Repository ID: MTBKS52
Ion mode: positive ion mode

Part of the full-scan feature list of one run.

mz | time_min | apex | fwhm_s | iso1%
340.354 | 13.89 | 9.5e1 | 19 | -
139.988 | 13.90 | 8.7e1 | 47 | -
337.273 | 14.10 | 1.2e2 | 7 | -
263.235 | 14.11 | 1.1e2 | 6 | -
352.316 | 14.16 | 3.3e2 | 6 | 35
280.232 | 14.17 | 2.9e2 | 4 | -
333.150 | 14.17 | 9.4e1 | 5 | -
279.221 | 14.18 | 1.1e3 | 3 | -
335.148 | 14.18 | 4.9e2 | 5 | 24
261.219 | 14.19 | 1.2e2 | 6 | -
1045.585 | 14.22 | 1.3e2 | 3 | -
733.437 | 14.24 | 1.7e3 | 8 | 40
756.513 | 14.24 | 9.9e2 | 6 | 45
742.493 | 14.24 | 4.3e2 | 6 | 41
335.255 | 14.24 | 3.7e2 | 7 | 27
811.521 | 14.24 | 9.2e1 | 7 | 52
531.391 | 14.25 | 2.3e3 | 8 | 40
711.456 | 14.25 | 1.7e3 | 7 | 45
549.405 | 14.25 | 1.2e3 | 8 | 34
728.482 | 14.25 | 6.8e2 | 8 | 42
739.415 | 14.25 | 5.9e2 | 8 | 81
497.304 | 14.25 | 4.1e2 | 5 | 31
693.446 | 14.25 | 2.4e2 | 7 | -
271.082 | 14.25 | 1.8e2 | 6 | -
1443.883 | 14.25 | 9.5e1 | 6 | -
738.415 | 14.25 | 9.1e1 | 7 | 77
1094.641 | 14.26 | 1.5e2 | 7 | 138
1096.645 | 14.27 | 9.3e1 | 7 | -
749.413 | 14.28 | 1.2e2 | 7 | -
384.188 | 14.29 | 4.2e2 | 9 | 44
694.444 | 14.29 | 1.1e2 | 6 | -
815.382 | 14.29 | 8.8e1 | 5 | -
385.189 | 14.30 | 2.2e2 | 9 | 48
352.318 | 14.30 | 9.9e1 | 4 | -
271.188 | 14.31 | 2.7e2 | 7 | 18
433.237 | 14.31 | 1.2e2 | 4 | 29
353.269 | 14.31 | 1.2e2 | 5 | 25
813.378 | 14.32 | 1.9e2 | 9 | 38
767.379 | 14.32 | 1.3e2 | 5 | 61
337.269 | 14.32 | 1.3e2 | 8 | -
633.406 | 14.33 | 3.5e2 | 5 | 50
615.397 | 14.33 | 1.6e2 | 5 | -
600.404 | 14.33 | 2.2e3 | 4 | 52
599.401 | 14.33 | 4.3e2 | 4 | -
617.410 | 14.33 | 3.7e2 | 5 | 42
583.405 | 14.33 | 2.4e2 | 3 | 51
616.406 | 14.33 | 2.2e2 | 5 | -
263.236 | 14.33 | 1.3e2 | 5 | -
581.391 | 14.33 | 1.2e2 | 4 | 57
672.416 | 14.33 | 1.1e2 | 5 | -
383.252 | 14.34 | 8.9e1 | 5 | -
448.250 | 14.56 | 2.9e2 | 21 | -
1021.439 | 14.57 | 9.5e1 | 5 | -
465.253 | 14.58 | 1.1e3 | 21 | 26
483.266 | 14.58 | 1.1e2 | 21 | 37
271.093 | 14.58 | 9.8e1 | 19 | 28
965.522 | 14.59 | 2.2e2 | 13 | 49
311.255 | 14.60 | 3.5e2 | 20 | -
270.093 | 14.60 | 2.1e2 | 21 | -
447.242 | 14.61 | 1.0e3 | 22 | -
505.247 | 14.62 | 3.4e2 | 21 | -
539.185 | 14.62 | 2.8e2 | 22 | 34
541.186 | 14.65 | 1.5e2 | 27 | -
256.259 | 14.66 | 4.8e2 | 5 | -
654.323 | 14.69 | 2.5e2 | 4 | 36
659.274 | 14.69 | 1.5e2 | 5 | -
668.343 | 14.69 | 9.0e1 | 3 | -
637.294 | 14.70 | 1.2e3 | 4 | 36
682.354 | 14.70 | 3.8e2 | 4 | 36
1319.647 | 14.70 | 9.8e1 | 3 | -
738.366 | 14.71 | 1.1e2 | 4 | -
731.422 | 14.71 | 1.1e2 | 6 | 43
467.267 | 14.76 | 9.6e1 | 15 | -
467.274 | 14.83 | 1.0e2 | 3 | -
873.507 | 14.85 | 1.8e2 | 4 | 54
282.270 | 14.91 | 1.0e3 | 3 | -
283.279 | 14.92 | 2.5e2 | 5 | -
541.198 | 14.94 | 1.6e2 | 7 | -
354.334 | 15.01 | 2.6e2 | 7 | 29
467.270 | 15.01 | 1.1e2 | 14 | -
376.315 | 15.02 | 9.1e1 | 7 | 39
313.270 | 15.04 | 5.1e2 | 32 | 25
337.164 | 15.04 | 4.2e2 | 4 | 22
541.199 | 15.04 | 1.8e2 | 18 | -
507.262 | 15.04 | 3.1e2 | 28 | 27
263.236 | 15.04 | 9.4e1 | 5 | -
141.985 | 15.05 | 8.9e1 | 8 | -
485.284 | 15.07 | 1.0e2 | 15 | -
184.985 | 15.08 | 1.1e2 | 18 | -
282.276 | 15.09 | 9.8e1 | 8 | -
730.503 | 15.10 | 1.0e2 | 7 | -
533.412 | 15.11 | 1.3e2 | 8 | -
713.477 | 15.11 | 1.1e2 | 8 | -
735.455 | 15.12 | 3.6e2 | 8 | 53
713.467 | 15.12 | 1.0e2 | 9 | -
141.983 | 15.13 | 1.0e2 | 32 | -
308.293 | 15.14 | 1.6e2 | 4 | -
113.016 | 15.14 | 9.8e1 | 33 | -
100.508 | 15.17 | 2.1e2 | 46 | -
184.984 | 15.17 | 1.2e2 | 4 | 14
